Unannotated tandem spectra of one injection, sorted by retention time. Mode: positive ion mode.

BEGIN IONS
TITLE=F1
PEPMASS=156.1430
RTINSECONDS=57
68.0528 11
70.0680 100
71.0698 7
72.0858 11
77.0433 7
79.0564 8
79.0907 9
80.0522 14
81.0748 14
82.0679 70
83.0718 10
84.0499 9
86.0380 9
86.0621 19
87.0728 32
91.0612 7
94.0685 7
98.0983 22
99.0632 11
100.0777 6
102.0537 6
103.0542 18
105.0732 11
115.0614 10
117.0607 8
129.0595 7
130.0670 71
143.0772 7
END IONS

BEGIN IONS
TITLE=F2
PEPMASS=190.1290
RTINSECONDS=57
77.0423 5
82.0726 3
91.0579 17
92.0614 10
103.0566 11
104.0525 4
104.0575 2
104.0646 5
105.0632 2
105.0701 4
115.0571 3
116.0620 7
117.0606 11
118.0689 100
119.0763 58
120.0834 13
128.0600 7
130.0744 6
132.0807 3
144.0803 4
156.0376 6
156.0860 5
158.1088 2
END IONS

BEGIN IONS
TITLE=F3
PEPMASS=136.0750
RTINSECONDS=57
65.0191 4
67.0344 5
68.0553 2
80.0517 5
81.0500 3
81.0624 2
82.0433 14
83.0409 3
91.0592 13
92.0282 49
94.0436 11
94.0709 3
95.0702 4
96.0710 2
97.0720 5
107.0536 12
107.0684 2
108.0744 5
109.0810 6
110.0388 15
117.0664 2
119.0391 100
120.0402 8
121.0774 2
END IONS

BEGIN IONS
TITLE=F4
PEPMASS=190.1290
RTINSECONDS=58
77.0423 5
81.0548 2
89.0409 4
91.0577 33
92.0616 9
93.0614 3
102.0475 3
103.0584 25
104.0523 13
104.0647 5
105.0717 5
116.0589 3
117.0627 12
118.0683 100
119.0758 52
120.0836 7
128.0503 5
130.0694 5
131.0713 2
132.0868 4
144.0477 2
144.0798 5
156.0859 4
END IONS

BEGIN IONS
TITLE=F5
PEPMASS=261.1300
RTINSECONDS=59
70.0681 13
77.0416 8
91.0575 29
96.0482 4
98.0629 9
107.0527 100
108.0561 6
113.0744 7
119.0531 11
136.0797 26
137.0793 3
153.0702 4
154.0780 12
155.0846 3
END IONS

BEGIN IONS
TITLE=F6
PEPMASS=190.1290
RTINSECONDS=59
77.0413 15
89.0395 3
91.0572 32
92.0623 9
103.0492 4
103.0609 13
104.0554 16
105.0751 3
115.0581 3
116.0532 6
116.0638 5
117.0548 4
118.0686 100
119.0756 49
120.0844 14
121.0910 5
128.0571 5
128.0676 3
129.0559 3
130.0702 4
132.0850 3
134.0582 3
143.0812 2
144.0864 4
145.0730 3
146.0920 4
156.0876 5
172.0449 2
END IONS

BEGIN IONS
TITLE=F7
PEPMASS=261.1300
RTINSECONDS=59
70.0685 15
77.0424 8
91.0579 28
96.0477 4
98.0627 9
107.0529 100
108.0563 7
113.0746 8
119.0526 10
136.0799 26
137.0794 3
153.0700 4
154.0780 13
155.0853 4
END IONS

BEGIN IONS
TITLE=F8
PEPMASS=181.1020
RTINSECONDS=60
68.0523 3
70.0686 63
71.0730 2
80.0529 5
84.0484 9
97.0773 3
98.0631 10
121.0822 5
125.0751 100
126.0782 8
153.1064 3
181.1041 17
END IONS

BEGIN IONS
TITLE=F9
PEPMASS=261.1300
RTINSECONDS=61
70.0685 15
77.0419 8
91.0577 28
96.0479 4
98.0631 8
107.0528 100
108.0559 6
113.0746 7
119.0528 11
136.0795 26
137.0787 3
153.0696 4
154.0788 14
155.0853 3
END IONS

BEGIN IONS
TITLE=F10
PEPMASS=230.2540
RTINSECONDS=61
70.0683 22
71.0733 2
77.0428 2
79.0584 2
80.0542 2
84.0494 13
91.0588 3
94.0678 4
97.0799 4
98.0613 3
103.0580 4
108.0849 2
109.0779 3
111.0591 2
119.0759 3
125.0752 100
126.0783 11
136.0572 2
137.0751 5
153.1069 14
154.1107 2
181.1017 31
182.1048 5
212.2408 4
230.2554 4
END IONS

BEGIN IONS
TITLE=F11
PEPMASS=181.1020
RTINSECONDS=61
70.0682 52
71.0708 3
80.0541 3
82.0690 3
84.0480 13
97.0780 3
98.0640 6
108.0816 2
125.0749 100
126.0763 6
153.1070 7
181.1021 20
END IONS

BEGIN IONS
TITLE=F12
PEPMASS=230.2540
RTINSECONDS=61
68.0526 2
70.0686 28
77.0454 2
80.0527 4
84.0486 10
91.0577 10
95.0510 3
96.0696 2
97.0802 7
98.0637 6
103.0544 4
105.0746 2
107.0645 2
109.0805 5
118.0670 3
120.0850 3
125.0746 100
126.0785 11
130.0701 5
137.0804 2
138.0859 3
153.1087 10
158.0883 2
179.0856 2
181.1034 49
182.1055 13
230.2516 6
END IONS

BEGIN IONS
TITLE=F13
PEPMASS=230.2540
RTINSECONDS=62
68.0522 3
70.0689 25
84.0469 9
91.0577 4
95.0631 2
98.0644 5
103.0557 3
115.0533 2
116.0510 4
125.0747 100
126.0768 10
128.0522 3
128.0689 2
131.0746 2
138.0796 4
143.0819 2
144.0719 2
153.1050 15
154.1174 2
181.1027 42
182.1097 7
183.1048 3
212.2424 2
230.2513 2
END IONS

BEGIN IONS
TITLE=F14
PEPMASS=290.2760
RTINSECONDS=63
74.0629 4
88.0791 100
89.0826 4
118.0904 15
242.2544 74
243.2577 13
272.2611 2
END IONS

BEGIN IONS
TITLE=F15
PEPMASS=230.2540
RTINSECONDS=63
70.0684 32
78.0368 2
80.0536 2
81.0567 2
84.0473 10
91.0563 10
94.0667 2
97.0795 5
98.0617 3
103.0581 6
109.0815 4
115.0597 2
120.0855 5
122.0589 3
125.0753 100
126.0774 11
130.0690 8
138.0874 5
143.0735 3
153.1065 10
154.1069 2
167.0756 4
181.1024 37
182.1055 7
185.0743 2
230.2528 3
END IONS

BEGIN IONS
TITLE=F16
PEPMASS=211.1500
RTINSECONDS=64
68.0534 3
69.0714 2
70.0684 100
71.0707 4
72.0480 6
80.0568 2
82.0676 3
84.0844 3
85.0422 4
86.0997 33
97.0427 2
97.0799 4
98.0630 48
109.0925 2
110.0635 3
112.0308 3
113.1116 3
114.0954 10
122.0888 3
123.0972 4
125.0768 2
126.0825 3
137.0759 5
138.1319 37
153.0707 16
154.0780 35
155.0808 5
183.1561 4
END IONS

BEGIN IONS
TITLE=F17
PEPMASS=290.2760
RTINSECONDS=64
74.0631 3
88.0792 100
89.0825 3
118.0903 12
130.0697 2
136.0642 3
242.2544 69
243.2578 12
END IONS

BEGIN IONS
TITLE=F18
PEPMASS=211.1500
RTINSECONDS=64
70.0685 100
71.0704 4
72.0471 4
80.0529 4
82.0676 3
84.0841 4
85.0442 5
86.0999 30
96.0845 5
97.0802 4
98.0632 49
99.0670 2
110.0625 4
113.1124 2
114.0949 11
122.0876 4
123.0947 4
125.0756 4
127.0906 3
137.0747 5
138.1323 44
139.1351 3
153.0704 17
154.0780 31
155.0816 3
155.1606 3
183.1533 5
211.1484 4
END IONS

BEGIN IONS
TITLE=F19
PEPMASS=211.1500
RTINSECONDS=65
70.0685 100
71.0715 4
72.0469 7
72.0842 4
84.0853 3
85.0427 8
86.0998 35
96.0837 3
97.0799 7
98.0631 56
99.0678 5
110.0648 6
112.0316 3
113.1104 4
114.0954 14
122.0891 3
123.0968 7
125.0763 4
137.0748 9
138.1321 42
139.1358 5
147.0932 7
153.0702 17
154.0787 47
155.0805 3
155.1582 3
183.1538 5
211.1487 5
END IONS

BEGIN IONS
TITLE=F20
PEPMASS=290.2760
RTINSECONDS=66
88.0792 100
89.0831 5
118.0901 10
121.0793 2
130.0648 2
132.0826 3
136.0667 3
144.0471 3
167.0810 2
242.2549 71
243.2594 14
END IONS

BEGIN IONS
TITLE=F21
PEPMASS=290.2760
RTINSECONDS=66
74.0627 3
88.0792 100
89.0832 3
105.0725 4
118.0910 14
130.0692 4
132.0848 3
136.0665 4
242.2545 77
243.2563 6
290.2728 4
END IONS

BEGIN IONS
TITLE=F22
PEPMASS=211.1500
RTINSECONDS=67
70.0685 100
71.0707 3
72.0484 5
72.0841 4
80.0524 4
82.0680 4
84.0851 4
85.0419 4
86.0998 36
87.1006 4
94.0688 3
98.0629 55
110.0615 4
114.0947 11
122.0863 2
123.0951 5
125.0755 3
126.0865 3
137.0761 4
138.1310 44
139.1356 3
147.0945 4
153.0703 16
154.0771 40
155.0797 4
155.1615 3
183.1546 5
211.1525 3
END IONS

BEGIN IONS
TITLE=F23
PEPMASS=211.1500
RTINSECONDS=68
68.0512 5
70.0684 100
71.0700 3
72.0478 4
72.0841 4
80.0542 3
84.0831 4
85.0430 4
86.0996 26
96.0839 5
98.0635 53
99.0669 3
110.0620 5
114.0949 8
121.0797 4
122.0891 3
123.0949 8
125.0738 4
127.0889 3
137.0755 7
138.1320 47
139.1349 4
140.1441 4
147.0936 4
153.0712 14
154.0775 35
183.1522 6
211.1507 4
END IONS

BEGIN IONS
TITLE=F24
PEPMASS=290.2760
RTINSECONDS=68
74.0662 3
86.0632 3
88.0797 100
91.0578 7
103.0590 5
105.0738 3
118.0902 12
119.0739 5
121.0680 5
122.0913 5
128.0641 3
130.0669 14
132.0519 3
132.0850 12
133.0879 4
136.0665 4
146.0540 3
146.0683 3
156.0852 8
157.0888 3
168.0787 3
180.1025 5
185.0941 5
242.2540 81
243.2577 16
272.2644 2
273.1255 3
290.2746 3
END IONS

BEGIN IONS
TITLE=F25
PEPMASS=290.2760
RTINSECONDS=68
88.0789 100
89.0836 8
91.0562 7
105.0736 5
117.0628 6
118.0672 5
118.0929 13
119.0879 6
120.0841 5
121.0786 4
128.0569 7
129.0770 5
130.0675 18
132.0470 8
132.0837 7
134.0937 5
136.0668 6
142.0761 5
144.0495 6
146.0611 6
159.0728 6
160.0765 5
168.0766 4
185.0907 10
228.1067 4
242.2547 61
243.2609 15
272.2540 11
END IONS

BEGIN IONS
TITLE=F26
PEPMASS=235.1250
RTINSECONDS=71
70.0676 8
77.0416 3
81.0484 10
82.0548 13
83.0640 18
91.0572 11
93.0484 21
95.0647 3
98.0644 5
103.0574 10
104.0637 4
104.9598 3
110.0753 100
111.0794 3
118.0688 24
119.0769 26
120.0828 7
121.0437 5
121.0627 3
121.0796 5
135.0908 2
137.0776 2
154.0765 3
162.1075 7
172.1172 2
235.1240 3
END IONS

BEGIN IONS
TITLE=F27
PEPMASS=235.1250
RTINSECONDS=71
70.0657 5
77.0418 5
81.0490 12
82.0554 14
83.0632 21
91.0564 11
93.0485 22
103.0578 4
104.0541 3
110.0750 100
111.0765 5
118.0688 28
119.0771 26
120.0826 8
121.0729 3
123.0953 2
137.0729 3
147.0910 2
154.0770 3
162.1064 6
190.1244 3
217.1112 3
END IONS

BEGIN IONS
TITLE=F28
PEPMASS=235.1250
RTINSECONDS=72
70.0686 11
77.0437 2
81.0481 11
82.0559 11
83.0645 19
91.0572 10
93.0490 20
98.0621 2
103.0611 8
104.0516 2
105.0737 4
110.0751 100
111.0795 5
118.0703 16
119.0771 24
120.0833 7
121.0781 3
131.0666 2
132.9088 2
154.0775 6
162.1057 7
172.1166 3
190.1299 4
235.1272 2
END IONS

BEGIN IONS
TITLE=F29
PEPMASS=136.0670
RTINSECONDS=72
65.0117 2
65.0411 14
77.0372 2
80.0515 2
82.0440 4
91.0556 5
92.0270 37
92.0536 22
94.0441 4
95.0649 4
109.0557 4
119.0397 100
120.0449 23
136.0654 15
END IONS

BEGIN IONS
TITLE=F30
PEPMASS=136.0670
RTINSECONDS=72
65.0181 4
65.0430 15
67.0317 4
91.0571 3
92.0286 28
92.0541 50
93.0400 3
93.0545 5
94.0451 9
97.0566 2
119.0393 100
120.0464 20
121.0279 2
136.0660 17
END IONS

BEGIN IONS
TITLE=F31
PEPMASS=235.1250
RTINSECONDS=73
70.0703 10
77.0416 4
79.0557 3
81.0483 11
82.0557 10
83.0637 18
91.0567 4
93.0483 35
94.0507 2
95.0628 2
98.0676 2
103.0565 9
104.0587 3
105.0717 3
110.0753 100
117.0631 2
118.0696 19
119.0765 25
120.0836 4
121.0450 3
123.0664 3
135.0942 3
137.0768 2
153.0675 2
154.0765 4
162.1069 3
217.1140 2
END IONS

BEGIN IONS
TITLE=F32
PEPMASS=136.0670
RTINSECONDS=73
65.0164 8
65.0414 19
77.0409 3
82.0437 2
91.0601 3
92.0268 37
92.0540 41
92.0826 4
95.0594 2
110.0592 4
117.0632 2
119.0397 100
120.0443 21
136.0658 11
END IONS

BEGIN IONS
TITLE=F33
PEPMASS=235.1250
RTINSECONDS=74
70.0678 9
77.0422 3
81.0486 11
82.0542 11
83.0642 23
91.0573 11
93.0485 20
103.0587 10
104.0543 3
109.0802 2
110.0743 100
118.0682 21
119.0761 27
120.0825 8
121.0452 4
122.0823 2
154.0799 2
162.1093 9
217.1105 2
235.1237 2
END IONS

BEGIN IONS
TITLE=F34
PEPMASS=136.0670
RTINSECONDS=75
65.0404 3
67.0322 2
77.0180 3
91.0584 7
92.0192 9
92.0283 41
92.0510 3
93.0344 3
94.0420 2
94.0498 3
96.0707 4
96.0839 2
107.0553 3
109.0538 4
119.0383 100
120.0464 15
136.0650 17
END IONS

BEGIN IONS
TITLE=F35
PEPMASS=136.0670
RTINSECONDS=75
65.0421 6
67.0322 6
75.0274 3
78.9846 2
80.0548 3
91.0576 18
92.0288 45
93.0571 5
94.0237 3
94.0453 12
94.0716 3
95.0680 3
107.0532 4
107.0872 2
119.0389 100
121.0497 2
136.0671 31
END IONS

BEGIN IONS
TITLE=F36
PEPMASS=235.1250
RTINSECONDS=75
70.0716 3
81.0469 10
82.0555 8
83.0632 21
91.0585 3
93.0470 24
95.0638 3
103.0587 6
107.0596 3
110.0750 100
111.0777 2
118.0678 13
119.0764 22
120.0845 7
121.0411 3
123.0622 2
125.0717 4
126.0455 2
154.0780 3
156.0854 3
162.1064 4
190.1257 2
235.1272 3
END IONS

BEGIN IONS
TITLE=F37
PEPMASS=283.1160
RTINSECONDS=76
70.0707 9
91.0497 12
98.0616 63
100.9385 14
102.0472 12
103.0580 36
104.0583 15
109.0787 14
120.0850 87
125.9893 21
128.0536 11
130.0700 100
137.1056 16
146.0677 10
150.0765 9
150.0943 12
156.0843 12
167.0807 19
174.9470 10
183.0897 23
198.1031 13
198.9370 18
199.0773 12
206.1047 9
209.1120 11
242.0965 14
279.0634 13
283.1118 12
END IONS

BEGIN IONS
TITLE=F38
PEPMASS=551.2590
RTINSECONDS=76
138.0580 9
154.0844 4
194.0473 5
227.1266 3
251.1417 22
255.1205 6
277.0996 7
283.1105 4
295.1119 10
296.1154 4
305.0949 28
306.1032 3
323.1073 32
324.1143 3
341.1190 33
342.1252 7
364.2068 8
410.1787 3
419.1809 3
420.1599 25
421.1648 7
438.1744 100
439.1757 22
505.2505 8
506.2502 3
533.2471 10
534.2483 5
551.2573 18
END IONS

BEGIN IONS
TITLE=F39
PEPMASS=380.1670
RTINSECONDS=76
70.0664 11
77.0383 7
91.0568 12
103.0567 6
110.0743 8
115.0566 13
116.0645 7
119.0730 8
123.0620 10
129.0715 15
130.0693 100
131.0874 11
135.0696 5
141.0746 6
149.1048 9
171.0853 6
180.1164 10
181.1089 6
190.1302 10
194.1173 5
195.1016 5
197.1329 5
200.1116 6
221.0711 6
223.0921 11
227.1226 33
228.1276 10
238.1327 9
END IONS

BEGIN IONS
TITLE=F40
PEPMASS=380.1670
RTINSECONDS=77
70.0685 33
70.0862 7
77.0414 8
84.0506 10
91.0556 14
103.0578 8
105.0734 23
107.0529 11
115.0582 7
117.0712 7
119.0738 8
130.0689 100
132.0761 9
153.0812 8
154.0908 9
162.1021 9
165.1211 8
173.0627 10
180.1198 10
182.0565 7
192.0777 11
227.1236 83
228.1239 16
234.1114 9
252.1337 12
265.1581 9
274.1288 8
288.1341 7
END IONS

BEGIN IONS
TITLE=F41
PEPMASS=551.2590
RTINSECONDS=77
138.0546 4
154.0894 3
194.0461 6
229.1600 3
251.1426 12
255.1201 8
277.0993 7
283.1157 4
295.1096 11
296.1130 3
305.0951 32
306.0966 4
307.1156 3
323.1065 33
324.1094 5
341.1173 28
342.1188 4
364.2069 8
419.1749 4
420.1612 43
421.1619 7
437.1884 3
438.1701 100
439.1738 20
505.2470 8
533.2421 13
534.2435 3
551.2581 20
END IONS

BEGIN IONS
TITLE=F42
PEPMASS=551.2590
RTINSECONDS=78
70.0682 5
121.0673 4
138.0569 16
156.0669 3
194.0526 7
208.0971 5
227.1240 4
232.1457 4
251.1437 15
255.1187 8
277.0938 4
295.1079 11
305.0952 33
306.1032 6
323.1079 46
324.1129 6
341.1187 37
342.1262 5
364.2033 11
380.1670 4
420.1646 44
421.1380 4
421.1685 4
438.1719 100
439.1788 16
493.2549 5
505.2466 8
533.2509 12
END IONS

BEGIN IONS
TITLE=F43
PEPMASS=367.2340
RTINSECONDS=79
79.0575 31
91.0580 100
93.0738 16
103.0561 25
105.0736 58
115.0573 22
117.0738 43
128.0654 31
129.0751 49
131.0877 43
133.0685 20
141.0745 41
142.0820 15
143.0884 25
145.1028 19
153.0727 33
155.0903 46
156.0979 21
157.1061 16
165.0741 26
166.0812 18
167.0906 48
168.0978 17
169.1044 24
179.0919 17
181.1055 28
182.1122 17
183.1192 18
END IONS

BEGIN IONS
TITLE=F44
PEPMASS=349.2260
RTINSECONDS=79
91.0572 59
105.0740 47
115.0598 24
116.0635 26
117.0732 47
128.0677 53
129.0746 82
141.0735 69
142.0785 23
143.0909 52
153.0751 51
154.0808 37
155.0876 84
156.0910 27
161.0768 22
165.0741 62
166.0834 27
167.0901 100
169.1053 54
178.0828 41
179.0887 27
180.1026 21
181.1083 54
193.1021 25
195.1180 38
205.1387 22
209.1407 23
221.1372 23
END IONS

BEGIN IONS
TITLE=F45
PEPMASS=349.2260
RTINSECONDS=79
79.0566 29
91.0563 70
105.0717 26
128.0664 57
129.0744 92
133.0793 48
141.0745 91
142.0819 30
143.0883 33
153.0745 47
155.0912 69
156.0959 39
161.0768 51
165.0748 68
166.0805 59
167.0903 85
168.0970 27
178.0826 28
180.0960 28
181.1050 63
203.1230 73
204.1309 34
205.1393 59
207.1220 36
208.1264 30
209.1394 28
231.1550 100
243.1495 35
END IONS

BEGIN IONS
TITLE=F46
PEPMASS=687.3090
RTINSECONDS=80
243.1044 3
301.0584 8
303.0764 100
304.0783 10
363.2035 2
389.2159 3
407.2269 42
408.2327 9
409.2431 13
410.2481 3
425.2338 2
521.1738 6
657.3055 2
669.3029 17
670.3066 7
687.3127 26
END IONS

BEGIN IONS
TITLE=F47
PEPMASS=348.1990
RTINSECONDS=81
94.0687 18
105.0716 20
119.0632 19
129.0707 28
133.0802 17
159.1016 25
161.0764 68
162.0811 37
175.0920 17
179.0882 21
181.1080 23
188.0985 29
198.0848 19
203.1237 76
204.1287 45
205.1405 67
218.1516 18
219.1530 18
230.1389 18
231.1552 100
241.1347 21
243.1532 37
244.1459 20
255.1552 15
272.1832 31
284.1852 48
312.1730 21
348.2000 67
END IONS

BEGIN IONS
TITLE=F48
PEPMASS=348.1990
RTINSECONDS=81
79.0550 19
94.0692 29
105.0741 21
129.0738 23
133.0782 31
142.0823 15
145.0827 17
155.0878 21
161.0764 38
162.0836 34
165.0760 23
167.0902 22
168.0987 17
172.0928 19
187.0900 20
196.1294 15
203.1211 55
204.1306 36
205.1384 83
206.1357 15
212.0957 16
231.1537 100
241.1341 22
243.1587 38
272.1845 46
284.1854 39
312.1727 18
348.2019 36
END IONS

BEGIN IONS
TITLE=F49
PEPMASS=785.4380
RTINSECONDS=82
70.0676 24
84.0470 59
86.1000 14
102.0583 85
115.0930 9
136.0786 40
139.1300 10
140.1102 89
167.1228 12
185.1348 100
186.1356 17
226.1196 22
268.2733 19
269.2659 9
449.2247 9
454.2117 30
529.2559 9
534.7454 11
543.2540 9
543.7582 10
567.3000 20
572.7948 12
586.7936 15
603.3144 12
642.2991 17
679.3146 8
776.9628 8
785.4334 25
END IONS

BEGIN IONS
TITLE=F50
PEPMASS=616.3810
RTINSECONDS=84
251.1402 2
293.1537 17
294.1537 2
348.1938 3
360.2315 33
361.2364 5
406.2374 34
407.2425 4
502.3062 4
503.2922 100
504.2949 21
505.2984 3
616.3773 43
END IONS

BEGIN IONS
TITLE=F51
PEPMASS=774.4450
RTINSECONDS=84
70.0700 14
84.0456 4
86.0995 5
102.0590 6
115.0906 26
136.0793 39
140.1100 43
167.1249 4
169.1015 5
185.1337 100
186.1360 10
198.1307 6
226.1233 25
247.1127 4
268.2642 4
296.1647 6
315.2011 3
326.1577 4
389.1950 4
475.3746 5
498.2587 3
523.2623 4
528.3727 3
546.4087 4
560.2859 4
564.4229 4
707.3856 3
745.4751 4
END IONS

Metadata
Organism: Bacillus velezensis and Burkholderia glumae
Acquired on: Xevo G2 Q-Tof
Preparation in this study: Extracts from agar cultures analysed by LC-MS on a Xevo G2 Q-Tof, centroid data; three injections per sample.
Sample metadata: setting: interaction zone; treatment: co-culture with B. glumae
Study: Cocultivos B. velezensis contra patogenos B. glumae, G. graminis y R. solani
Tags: coculture
MassIVE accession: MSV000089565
